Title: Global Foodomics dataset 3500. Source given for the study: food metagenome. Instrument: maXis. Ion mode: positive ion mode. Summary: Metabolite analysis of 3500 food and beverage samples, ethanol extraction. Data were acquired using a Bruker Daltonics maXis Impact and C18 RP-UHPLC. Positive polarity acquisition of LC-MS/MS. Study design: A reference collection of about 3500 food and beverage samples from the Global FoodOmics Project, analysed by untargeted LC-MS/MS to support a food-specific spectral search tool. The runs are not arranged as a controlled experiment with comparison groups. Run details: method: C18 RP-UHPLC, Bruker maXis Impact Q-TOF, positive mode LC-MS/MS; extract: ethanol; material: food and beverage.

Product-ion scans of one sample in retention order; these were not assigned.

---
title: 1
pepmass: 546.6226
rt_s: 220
mz: [454.263, 449.217, 352.164, 334.189, 240.131, 235.119, 227.101, 226.156, 211.145, 199.108, 197.127, 195.115, 183.150, 182.080, 169.133, 169.096, 166.060, 165.055, 157.098, 147.046, 136.075, 129.102, 120.080, 110.070, 102.053, 86.096, 84.080, 70.066]
intensity: [12, 11, 9, 9, 11, 29, 12, 23, 21, 14, 11, 8, 39, 32, 21, 12, 14, 31, 8, 8, 56, 100, 21, 30, 10, 26, 27, 25]

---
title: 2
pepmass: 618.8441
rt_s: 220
mz: [558.016, 541.006, 540.005, 483.114, 477.987, 475.994, 455.987, 415.971, 414.244, 413.977, 413.239, 393.972, 351.961, 331.952, 331.098, 316.186, 289.942, 289.070, 271.060, 226.153, 211.144, 195.111, 183.148, 169.134, 169.096, 129.101, 110.070, 70.065]
intensity: [34, 10, 100, 7, 39, 21, 16, 17, 10, 15, 29, 17, 7, 13, 12, 12, 7, 29, 29, 11, 9, 7, 11, 7, 7, 39, 9, 10]

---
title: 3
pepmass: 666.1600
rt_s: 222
mz: [666.159, 622.030, 591.128, 537.120, 505.133, 504.128, 462.086, 429.096, 411.088, 383.091, 376.088, 375.085, 358.061, 312.053, 294.042, 272.057, 255.032, 237.021, 226.155, 211.005, 209.025, 195.010, 164.042, 163.038, 136.075, 130.049, 129.101, 110.071]
intensity: [6, 7, 11, 10, 5, 19, 6, 13, 4, 10, 9, 48, 11, 6, 6, 10, 8, 22, 7, 5, 4, 4, 10, 100, 5, 28, 9, 4]

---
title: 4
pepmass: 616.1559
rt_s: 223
mz: [340.187, 331.097, 298.177, 289.071, 259.094, 227.102, 226.155, 213.087, 201.089, 199.109, 197.127, 185.089, 183.148, 181.096, 173.093, 171.112, 169.133, 169.098, 163.038, 141.104, 136.077, 129.101, 120.081, 110.070, 102.055, 86.098, 84.081, 70.064]
intensity: [12, 17, 21, 80, 19, 45, 30, 15, 15, 40, 13, 12, 11, 15, 19, 17, 22, 13, 11, 18, 17, 100, 36, 35, 23, 24, 14, 23]

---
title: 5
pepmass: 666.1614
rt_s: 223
mz: [666.164, 622.030, 591.127, 537.121, 504.129, 462.092, 429.097, 383.093, 376.089, 375.086, 358.059, 321.052, 294.048, 272.060, 255.032, 237.020, 226.155, 219.012, 211.005, 209.026, 164.042, 163.039, 136.076, 130.049, 129.102, 116.070, 110.070, 84.082]
intensity: [7, 24, 12, 9, 20, 5, 11, 9, 8, 48, 14, 5, 6, 9, 9, 28, 16, 5, 5, 7, 10, 100, 6, 30, 24, 7, 6, 5]

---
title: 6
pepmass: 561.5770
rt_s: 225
mz: [489.340, 372.190, 361.243, 330.177, 273.157, 273.118, 257.197, 257.161, 255.143, 243.098, 240.135, 239.151, 216.135, 215.138, 202.082, 197.129, 186.124, 173.091, 141.103, 130.104, 129.102, 114.054, 110.071, 102.055, 86.096, 84.080, 84.044, 70.065]
intensity: [4, 4, 6, 6, 5, 4, 8, 6, 5, 17, 14, 6, 6, 9, 6, 6, 22, 4, 5, 7, 100, 10, 4, 21, 12, 14, 5, 4]

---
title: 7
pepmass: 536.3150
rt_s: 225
mz: [267.109, 266.158, 257.197, 240.131, 227.102, 226.155, 219.099, 213.086, 209.093, 199.108, 195.115, 186.124, 183.148, 181.096, 169.096, 149.097, 141.102, 136.077, 130.106, 129.102, 126.053, 120.080, 116.070, 110.070, 102.054, 86.097, 84.081, 70.065]
intensity: [7, 6, 6, 8, 15, 33, 6, 7, 8, 12, 7, 12, 8, 9, 12, 8, 17, 9, 10, 100, 7, 12, 17, 26, 12, 19, 19, 18]

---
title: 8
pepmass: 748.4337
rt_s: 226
mz: [748.434, 708.747, 708.414, 685.354, 671.050, 670.715, 627.851, 413.203, 361.242, 257.197, 243.098, 240.129, 239.151, 226.156, 216.131, 215.137, 199.107, 186.123, 169.132, 169.098, 141.101, 130.107, 129.102, 120.080, 114.054, 102.055, 86.097, 84.081]
intensity: [100, 18, 11, 9, 11, 9, 10, 10, 11, 13, 45, 11, 8, 10, 9, 8, 11, 16, 11, 11, 9, 14, 91, 14, 9, 19, 11, 14]

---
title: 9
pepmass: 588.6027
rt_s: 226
mz: [462.740, 384.163, 326.174, 292.169, 259.094, 241.081, 240.132, 231.126, 231.098, 227.101, 226.154, 217.097, 213.090, 207.114, 201.086, 199.108, 169.096, 141.102, 136.075, 130.105, 129.102, 120.080, 116.068, 110.071, 102.056, 86.095, 84.080, 70.067]
intensity: [10, 11, 9, 11, 14, 10, 11, 16, 9, 29, 23, 14, 10, 13, 9, 16, 15, 10, 14, 11, 100, 53, 12, 35, 17, 14, 22, 18]

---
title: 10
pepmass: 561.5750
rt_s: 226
mz: [554.257, 257.195, 257.154, 243.099, 240.132, 239.150, 235.118, 227.099, 226.154, 215.135, 212.101, 199.106, 187.069, 186.121, 183.146, 159.075, 141.103, 141.065, 130.105, 129.101, 120.080, 114.054, 110.070, 102.054, 86.096, 84.080, 84.044, 70.065]
intensity: [9, 9, 6, 8, 9, 6, 13, 7, 9, 10, 7, 7, 6, 18, 9, 12, 6, 8, 8, 100, 30, 10, 11, 23, 21, 18, 7, 9]

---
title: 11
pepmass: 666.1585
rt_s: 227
mz: [666.156, 622.028, 592.128, 591.126, 537.122, 468.105, 434.089, 411.081, 393.073, 322.038, 274.101, 264.031, 236.039, 226.152, 211.071, 199.069, 195.011, 181.049, 179.015, 169.131, 163.038, 146.063, 145.059, 130.049, 129.101, 120.079, 110.071, 84.081]
intensity: [13, 17, 4, 17, 5, 4, 5, 6, 8, 4, 6, 21, 9, 6, 14, 8, 14, 7, 5, 4, 5, 6, 100, 5, 21, 4, 5, 4]

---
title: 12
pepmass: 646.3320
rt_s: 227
mz: [631.331, 612.307, 611.984, 611.642, 567.348, 344.123, 235.116, 227.101, 226.153, 213.085, 199.106, 185.090, 183.149, 181.096, 171.111, 169.132, 169.097, 155.083, 141.100, 136.075, 129.100, 120.079, 110.070, 102.055, 101.069, 86.096, 84.080, 70.065]
intensity: [11, 13, 17, 13, 12, 10, 18, 22, 19, 30, 28, 13, 21, 13, 51, 22, 10, 10, 10, 46, 100, 20, 23, 13, 11, 18, 21, 24]

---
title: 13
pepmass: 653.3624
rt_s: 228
mz: [492.256, 443.266, 386.202, 368.191, 337.099, 302.075, 301.069, 275.169, 258.143, 240.130, 229.156, 227.099, 226.155, 200.139, 199.108, 195.113, 155.119, 155.081, 141.101, 136.075, 129.101, 126.054, 120.079, 116.070, 110.070, 86.094, 84.080, 70.066]
intensity: [7, 10, 10, 9, 7, 11, 46, 8, 10, 10, 11, 13, 18, 13, 13, 8, 7, 8, 8, 21, 100, 9, 9, 27, 10, 14, 25, 14]

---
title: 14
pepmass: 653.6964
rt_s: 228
mz: [443.260, 386.209, 337.104, 302.071, 301.067, 287.052, 240.133, 227.101, 226.152, 211.143, 200.139, 200.100, 199.107, 197.128, 185.088, 171.112, 169.132, 169.096, 141.100, 136.073, 130.046, 129.100, 120.079, 116.068, 110.070, 86.095, 84.079, 70.064]
intensity: [14, 10, 14, 11, 74, 12, 11, 19, 24, 10, 11, 12, 11, 13, 10, 13, 24, 21, 18, 22, 8, 100, 18, 14, 15, 29, 26, 18]

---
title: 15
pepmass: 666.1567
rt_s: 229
mz: [623.022, 622.024, 591.126, 297.186, 287.051, 264.030, 245.111, 227.100, 226.155, 213.087, 211.070, 199.106, 195.011, 183.146, 169.133, 169.095, 163.039, 146.062, 145.059, 136.076, 130.099, 130.051, 129.101, 120.079, 110.070, 86.097, 84.080, 70.064]
intensity: [8, 100, 12, 6, 7, 8, 14, 11, 17, 6, 7, 11, 8, 7, 11, 7, 8, 7, 42, 11, 7, 7, 57, 18, 12, 10, 16, 15]

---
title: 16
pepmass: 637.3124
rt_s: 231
mz: [288.138, 287.050, 240.130, 231.095, 227.102, 226.154, 226.120, 213.084, 207.113, 201.085, 199.106, 197.129, 185.091, 183.152, 169.131, 156.076, 141.102, 136.071, 131.081, 130.106, 129.102, 120.079, 116.070, 110.070, 102.052, 86.096, 84.079, 70.065]
intensity: [13, 16, 17, 12, 34, 22, 12, 18, 17, 18, 19, 19, 16, 17, 24, 14, 13, 14, 19, 19, 100, 69, 14, 36, 15, 20, 29, 23]

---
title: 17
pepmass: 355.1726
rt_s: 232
mz: [355.173, 250.105, 207.069, 206.064, 205.048, 204.106, 204.070, 203.052, 178.065, 170.024, 166.085, 160.042, 144.028, 142.032, 120.080, 114.036, 97.009, 84.083, 80.050, 70.066]
intensity: [100, 5, 3, 4, 6, 2, 2, 4, 2, 5, 6, 8, 4, 48, 17, 9, 2, 2, 6, 2]

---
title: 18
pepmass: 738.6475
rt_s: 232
mz: [409.185, 402.116, 315.167, 287.089, 287.056, 245.073, 240.138, 227.102, 227.064, 226.154, 217.084, 199.109, 185.089, 183.148, 169.136, 169.098, 158.044, 147.112, 136.073, 130.086, 130.048, 129.101, 110.071, 102.055, 86.096, 84.082, 84.044, 70.066]
intensity: [11, 17, 12, 18, 17, 21, 14, 15, 11, 15, 10, 14, 13, 11, 16, 14, 15, 16, 14, 12, 13, 100, 17, 22, 17, 11, 11, 11]

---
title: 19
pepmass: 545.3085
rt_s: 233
mz: [363.168, 292.131, 260.196, 235.117, 226.157, 217.098, 213.086, 211.145, 201.123, 201.088, 200.104, 187.108, 185.092, 183.148, 181.096, 169.133, 147.112, 141.102, 136.075, 129.102, 121.083, 120.080, 110.071, 102.055, 86.096, 84.080, 84.045, 70.065]
intensity: [19, 32, 17, 27, 22, 12, 17, 22, 16, 13, 15, 47, 13, 28, 18, 21, 12, 15, 49, 100, 12, 94, 21, 18, 26, 19, 14, 35]

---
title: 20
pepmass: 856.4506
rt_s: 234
mz: [856.451, 771.378, 739.763, 739.424, 739.092, 684.354, 526.275, 466.237, 465.235, 442.235, 330.149, 284.161, 281.152, 266.155, 256.132, 256.092, 240.134, 199.108, 197.127, 187.071, 185.092, 171.114, 169.133, 169.096, 141.101, 136.076, 129.102, 70.066]
intensity: [100, 14, 18, 27, 16, 11, 15, 16, 57, 10, 22, 26, 14, 13, 13, 10, 12, 33, 18, 14, 21, 18, 11, 17, 14, 32, 46, 12]

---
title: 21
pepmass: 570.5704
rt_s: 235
mz: [454.268, 451.744, 430.305, 363.169, 292.128, 260.198, 235.120, 227.107, 226.155, 226.119, 215.141, 211.143, 199.111, 187.144, 183.149, 181.097, 169.135, 147.113, 143.118, 141.103, 137.079, 136.076, 129.101, 120.080, 110.070, 86.097, 84.081, 70.066]
intensity: [22, 14, 14, 22, 26, 21, 35, 15, 13, 17, 16, 14, 14, 93, 35, 21, 16, 24, 14, 13, 18, 78, 100, 19, 33, 28, 22, 23]

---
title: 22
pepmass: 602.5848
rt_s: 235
mz: [567.357, 489.303, 454.274, 449.214, 376.221, 292.133, 249.114, 248.124, 242.188, 235.120, 227.105, 226.157, 211.144, 183.149, 181.097, 171.113, 169.135, 147.074, 143.116, 137.082, 136.075, 130.051, 129.102, 120.080, 110.070, 86.097, 84.081, 70.065]
intensity: [9, 10, 9, 10, 14, 10, 10, 14, 20, 14, 15, 9, 20, 17, 13, 9, 18, 10, 10, 11, 84, 11, 100, 15, 20, 17, 18, 12]

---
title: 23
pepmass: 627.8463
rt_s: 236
mz: [588.370, 574.296, 565.286, 489.306, 454.267, 376.221, 292.130, 248.124, 242.186, 235.117, 227.105, 226.155, 215.137, 211.146, 199.110, 197.129, 187.144, 183.149, 181.098, 169.133, 169.098, 137.078, 136.075, 129.102, 120.079, 110.073, 86.096, 70.065]
intensity: [12, 11, 13, 15, 19, 15, 12, 12, 14, 10, 11, 14, 16, 12, 11, 13, 63, 23, 12, 21, 11, 9, 83, 100, 12, 9, 14, 19]

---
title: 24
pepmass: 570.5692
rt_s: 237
mz: [292.131, 268.166, 240.137, 235.118, 227.102, 226.154, 226.121, 215.142, 213.086, 211.145, 199.108, 197.129, 187.143, 183.147, 169.131, 169.092, 155.081, 141.104, 136.075, 130.093, 129.102, 120.079, 110.071, 102.054, 86.096, 84.082, 72.080, 70.065]
intensity: [15, 7, 10, 9, 22, 17, 11, 7, 13, 15, 11, 17, 20, 17, 11, 8, 17, 9, 18, 10, 100, 25, 24, 15, 17, 20, 9, 10]

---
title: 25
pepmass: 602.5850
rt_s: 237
mz: [297.192, 292.130, 240.132, 235.121, 227.100, 226.155, 226.115, 199.107, 197.129, 183.148, 181.094, 173.089, 171.111, 169.132, 169.095, 156.072, 147.113, 141.103, 136.074, 130.051, 129.102, 120.079, 110.071, 102.053, 86.096, 84.080, 84.044, 70.064]
intensity: [7, 9, 11, 10, 17, 32, 10, 11, 15, 13, 9, 9, 8, 23, 7, 7, 14, 10, 36, 15, 100, 20, 11, 9, 18, 18, 10, 19]

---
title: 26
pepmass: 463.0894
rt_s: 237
mz: [288.058, 287.055, 129.102, 120.080, 110.072]
intensity: [15, 100, 12, 6, 5]

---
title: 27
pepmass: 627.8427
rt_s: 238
mz: [625.035, 376.219, 304.053, 303.047, 248.122, 240.130, 227.102, 226.155, 213.088, 212.141, 211.144, 201.121, 199.106, 197.128, 187.144, 183.149, 173.130, 171.112, 169.131, 169.097, 163.038, 136.075, 129.102, 120.080, 110.071, 86.098, 84.080, 70.065]
intensity: [11, 10, 11, 54, 12, 12, 11, 29, 11, 9, 16, 10, 13, 11, 26, 22, 12, 9, 17, 17, 13, 48, 100, 25, 20, 20, 24, 13]

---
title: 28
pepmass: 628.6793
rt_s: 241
mz: [326.167, 303.047, 257.196, 240.132, 227.102, 226.151, 215.137, 213.086, 211.142, 201.120, 200.137, 199.109, 183.146, 173.129, 171.113, 169.132, 169.099, 156.078, 136.075, 130.103, 129.101, 120.080, 110.072, 86.097, 84.080, 84.043, 72.080, 70.065]
intensity: [18, 16, 12, 18, 15, 25, 15, 13, 12, 13, 11, 32, 16, 14, 17, 18, 10, 11, 21, 12, 100, 32, 32, 28, 19, 16, 18, 33]

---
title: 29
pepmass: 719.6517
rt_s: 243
mz: [719.652, 577.315, 576.813, 520.272, 506.777, 506.275, 472.238, 463.734, 372.055, 340.189, 246.145, 227.101, 226.153, 199.106, 186.122, 183.148, 169.133, 169.095, 163.039, 141.099, 136.075, 133.060, 129.101, 120.079, 110.070, 86.096, 84.080, 70.066]
intensity: [38, 13, 21, 21, 13, 22, 18, 16, 11, 20, 16, 43, 13, 38, 13, 12, 15, 13, 19, 16, 24, 12, 100, 24, 17, 21, 24, 20]

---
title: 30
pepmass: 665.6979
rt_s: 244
mz: [623.030, 622.026, 355.172, 303.087, 284.120, 227.102, 226.153, 213.088, 201.120, 200.139, 199.109, 197.126, 187.071, 183.147, 169.134, 169.094, 153.124, 141.100, 136.075, 129.100, 120.080, 115.086, 110.069, 102.054, 86.096, 84.082, 84.043, 70.065]
intensity: [12, 90, 12, 11, 14, 26, 18, 15, 11, 14, 14, 14, 15, 22, 13, 13, 13, 11, 12, 100, 54, 10, 23, 11, 15, 23, 16, 20]

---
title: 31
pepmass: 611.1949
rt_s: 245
mz: [464.124, 463.122, 304.088, 303.084, 302.072, 301.069, 153.017, 129.101]
intensity: [3, 10, 6, 36, 19, 100, 5, 3]

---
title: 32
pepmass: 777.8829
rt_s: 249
mz: [750.380, 750.118, 749.617, 728.615, 728.367, 728.116, 727.863, 727.614, 686.279, 615.244, 544.206, 500.198, 413.166, 300.118, 298.136, 284.124, 258.104, 227.100, 213.086, 201.088, 187.070, 185.091, 169.133, 129.101, 120.080, 104.052, 84.080, 70.065]
intensity: [22, 23, 19, 25, 38, 39, 38, 29, 20, 27, 23, 17, 51, 19, 17, 35, 18, 29, 46, 37, 25, 17, 21, 58, 100, 17, 19, 20]

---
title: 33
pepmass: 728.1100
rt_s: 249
mz: [700.098, 699.846, 686.281, 678.588, 678.341, 678.091, 677.841, 615.245, 595.235, 544.209, 516.956, 516.623, 500.199, 414.169, 413.167, 395.155, 316.112, 300.121, 284.124, 258.108, 213.086, 201.087, 187.071, 185.092, 159.076, 129.102, 120.080, 102.054]
intensity: [13, 13, 21, 17, 24, 29, 20, 19, 14, 17, 16, 20, 17, 13, 53, 12, 13, 13, 36, 20, 50, 27, 30, 20, 15, 14, 100, 13]

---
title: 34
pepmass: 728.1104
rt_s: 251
mz: [686.282, 678.594, 678.341, 678.093, 615.243, 516.624, 413.168, 334.142, 316.114, 284.123, 258.107, 233.130, 227.102, 226.155, 213.086, 205.098, 201.087, 187.071, 185.090, 159.075, 136.074, 129.102, 121.083, 120.080, 102.054, 86.096, 84.080, 70.065]
intensity: [18, 16, 18, 15, 18, 22, 39, 18, 14, 38, 27, 13, 22, 15, 46, 17, 33, 43, 22, 15, 16, 55, 15, 100, 21, 14, 16, 20]

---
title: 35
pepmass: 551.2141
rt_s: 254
mz: [356.163, 355.165, 271.059, 258.108, 243.132, 241.082, 228.133, 227.104, 226.118, 217.136, 216.135, 200.139, 199.104, 198.123, 197.128, 186.126, 164.043, 163.039, 141.102, 132.103, 129.102, 120.079, 115.086, 102.054, 86.096, 84.081, 84.043, 70.065]
intensity: [15, 23, 24, 12, 28, 12, 17, 11, 29, 16, 15, 17, 14, 22, 15, 12, 13, 60, 11, 37, 100, 28, 20, 38, 35, 21, 32, 26]

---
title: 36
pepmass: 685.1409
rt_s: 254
mz: [355.160, 259.093, 243.135, 241.084, 240.137, 231.102, 227.103, 226.154, 226.117, 215.139, 199.107, 198.125, 197.127, 185.090, 169.131, 163.039, 155.081, 136.076, 132.101, 129.101, 120.080, 115.086, 110.072, 102.054, 86.096, 84.081, 84.044, 70.066]
intensity: [20, 16, 33, 12, 17, 12, 36, 38, 36, 12, 23, 17, 28, 13, 14, 19, 12, 15, 30, 100, 25, 14, 15, 19, 42, 25, 18, 28]

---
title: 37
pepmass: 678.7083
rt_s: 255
mz: [675.001, 554.273, 355.197, 326.173, 297.191, 292.140, 263.139, 240.134, 229.119, 227.101, 226.155, 213.087, 201.122, 199.108, 197.130, 183.147, 169.099, 141.100, 136.075, 130.104, 129.101, 120.080, 110.070, 102.056, 86.096, 84.080, 84.044, 70.066]
intensity: [11, 14, 10, 11, 10, 10, 10, 13, 13, 33, 22, 14, 15, 24, 16, 12, 17, 13, 15, 13, 100, 38, 15, 21, 27, 21, 10, 18]

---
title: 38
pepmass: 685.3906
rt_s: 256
mz: [675.670, 675.330, 555.279, 554.272, 445.196, 416.728, 344.149, 330.129, 292.139, 264.144, 263.137, 243.133, 227.102, 226.156, 216.137, 213.089, 199.109, 197.129, 195.083, 187.144, 136.073, 129.102, 120.080, 110.070, 102.056, 101.071, 86.096, 70.064]
intensity: [19, 17, 25, 37, 16, 14, 16, 18, 35, 38, 32, 21, 37, 22, 15, 17, 28, 23, 16, 25, 32, 100, 73, 56, 19, 18, 48, 27]

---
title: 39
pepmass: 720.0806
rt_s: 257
mz: [413.170, 360.154, 284.125, 258.108, 227.101, 226.156, 226.119, 213.085, 199.108, 197.129, 187.070, 183.145, 181.049, 169.135, 169.097, 163.037, 159.076, 155.083, 141.102, 136.074, 129.102, 120.081, 110.072, 104.052, 102.055, 86.095, 84.081, 70.066]
intensity: [17, 12, 19, 21, 21, 22, 15, 19, 11, 13, 14, 13, 14, 19, 11, 30, 13, 11, 10, 10, 100, 80, 12, 11, 17, 14, 12, 21]

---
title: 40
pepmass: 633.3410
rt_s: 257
mz: [633.337, 362.040, 361.036, 323.057, 259.092, 229.115, 228.109, 227.101, 226.153, 213.085, 201.122, 200.140, 199.110, 197.128, 183.148, 169.134, 169.100, 143.120, 141.102, 136.076, 129.102, 120.081, 110.071, 102.055, 86.097, 84.080, 84.045, 70.066]
intensity: [10, 13, 21, 11, 10, 10, 10, 27, 32, 9, 15, 9, 16, 12, 16, 10, 15, 9, 10, 12, 100, 41, 12, 13, 22, 12, 9, 19]

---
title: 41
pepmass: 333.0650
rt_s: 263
mz: [333.065, 161.064, 151.072, 150.064, 149.059, 137.058, 105.033]
intensity: [43, 6, 6, 12, 100, 9, 18]

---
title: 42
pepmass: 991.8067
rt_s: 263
mz: [838.445, 837.941, 837.438, 764.116, 731.434, 731.093, 730.765, 725.400, 724.895, 724.390, 696.435, 623.313, 526.792, 526.292, 524.239, 471.283, 453.200, 397.213, 369.217, 356.148, 298.140, 296.199, 227.105, 226.156, 211.145, 199.109, 197.131, 129.102]
intensity: [46, 65, 69, 23, 21, 38, 26, 22, 50, 46, 27, 49, 43, 77, 62, 28, 35, 53, 21, 30, 98, 22, 100, 53, 34, 43, 25, 23]

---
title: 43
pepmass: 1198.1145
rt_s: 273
mz: [1198.110, 1147.626, 1108.510, 996.423, 995.430, 921.996, 921.489, 920.995, 920.495, 809.359, 679.319, 678.315, 650.322, 566.235, 565.231, 515.251, 494.195, 489.309, 402.166, 376.222, 361.154, 331.128, 300.157, 248.128, 242.187, 136.075, 129.102, 101.072]
intensity: [58, 20, 25, 20, 30, 26, 43, 100, 94, 30, 30, 68, 22, 31, 96, 23, 36, 27, 30, 48, 23, 24, 22, 21, 19, 33, 22, 29]

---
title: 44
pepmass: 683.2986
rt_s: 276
mz: [366.144, 365.137, 313.091, 295.084, 277.072, 249.080, 227.104, 226.156, 212.069, 211.063, 209.153, 199.110, 191.145, 182.055, 181.052, 177.055, 163.038, 149.134, 137.098, 135.083, 133.102, 129.103, 120.081, 110.072, 102.057, 97.029, 86.098, 84.082]
intensity: [9, 20, 14, 10, 61, 16, 8, 13, 14, 100, 13, 8, 29, 18, 87, 10, 11, 17, 18, 7, 44, 45, 13, 7, 10, 62, 10, 12]

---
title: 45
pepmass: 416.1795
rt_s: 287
mz: [264.058, 248.037, 247.049, 246.046, 218.051, 202.033, 201.042, 200.039, 188.006, 186.023, 182.027, 174.025, 173.045, 172.044, 162.021, 160.000, 154.034, 153.129, 146.028, 136.121, 135.118, 132.013, 128.016, 126.038, 109.103, 107.086, 93.070]
intensity: [6, 6, 8, 86, 23, 5, 12, 100, 5, 3, 5, 9, 5, 49, 4, 4, 16, 7, 6, 9, 82, 27, 6, 19, 9, 23, 9]

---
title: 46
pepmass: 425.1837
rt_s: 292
mz: [425.185, 381.190, 373.152, 339.181, 290.059, 289.057, 271.047, 245.067, 149.011, 137.135, 131.003, 81.071]
intensity: [100, 21, 5, 6, 5, 7, 6, 4, 11, 5, 9, 5]

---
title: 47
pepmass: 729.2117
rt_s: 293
mz: [670.378, 481.239, 414.724, 414.225, 284.129, 276.135, 244.171, 240.136, 239.149, 227.104, 226.156, 213.089, 199.110, 197.132, 187.110, 169.134, 169.098, 155.081, 141.100, 136.077, 129.103, 127.089, 120.081, 102.057, 86.098, 84.083, 84.044, 70.068]
intensity: [12, 13, 23, 13, 10, 10, 20, 13, 12, 26, 11, 15, 15, 10, 32, 14, 14, 13, 14, 10, 100, 11, 72, 16, 10, 23, 15, 14]

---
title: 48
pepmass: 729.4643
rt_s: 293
mz: [670.364, 463.256, 414.722, 374.177, 357.210, 315.186, 312.164, 284.131, 244.168, 240.136, 239.153, 229.113, 227.102, 199.108, 197.132, 187.109, 169.133, 169.098, 155.081, 136.074, 130.107, 129.102, 127.087, 120.082, 86.098, 84.081, 72.082, 70.066]
intensity: [11, 10, 20, 13, 13, 10, 10, 14, 32, 17, 11, 10, 16, 28, 15, 17, 15, 10, 16, 19, 10, 100, 11, 44, 20, 19, 14, 15]

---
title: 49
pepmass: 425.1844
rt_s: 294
mz: [425.183, 421.025, 382.191, 381.194, 289.056, 167.027, 163.042, 131.003]
intensity: [100, 6, 7, 19, 11, 9, 5, 9]

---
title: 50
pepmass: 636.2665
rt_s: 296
mz: [636.266, 563.239, 562.236, 561.232, 517.244, 508.227, 507.222, 461.219, 404.194, 363.167, 361.152, 317.161, 315.145, 310.095, 309.095, 308.095, 306.080, 285.186, 284.178, 283.172, 245.064, 233.061, 231.046, 179.050, 177.034, 162.023, 145.062, 130.052]
intensity: [100, 3, 12, 40, 6, 5, 19, 4, 9, 6, 4, 12, 9, 6, 11, 94, 9, 7, 16, 70, 6, 17, 9, 67, 43, 11, 15, 6]

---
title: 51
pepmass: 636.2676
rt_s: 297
mz: [636.268, 592.278, 562.237, 561.234, 517.246, 508.226, 507.223, 404.194, 363.166, 317.161, 315.146, 309.097, 308.095, 306.079, 288.069, 285.186, 284.176, 283.173, 245.063, 233.061, 231.046, 180.053, 179.050, 178.037, 177.034, 162.023, 145.062, 130.051]
intensity: [73, 9, 13, 37, 7, 5, 16, 8, 6, 19, 10, 13, 99, 15, 8, 12, 20, 100, 10, 25, 16, 6, 90, 6, 83, 21, 21, 17]
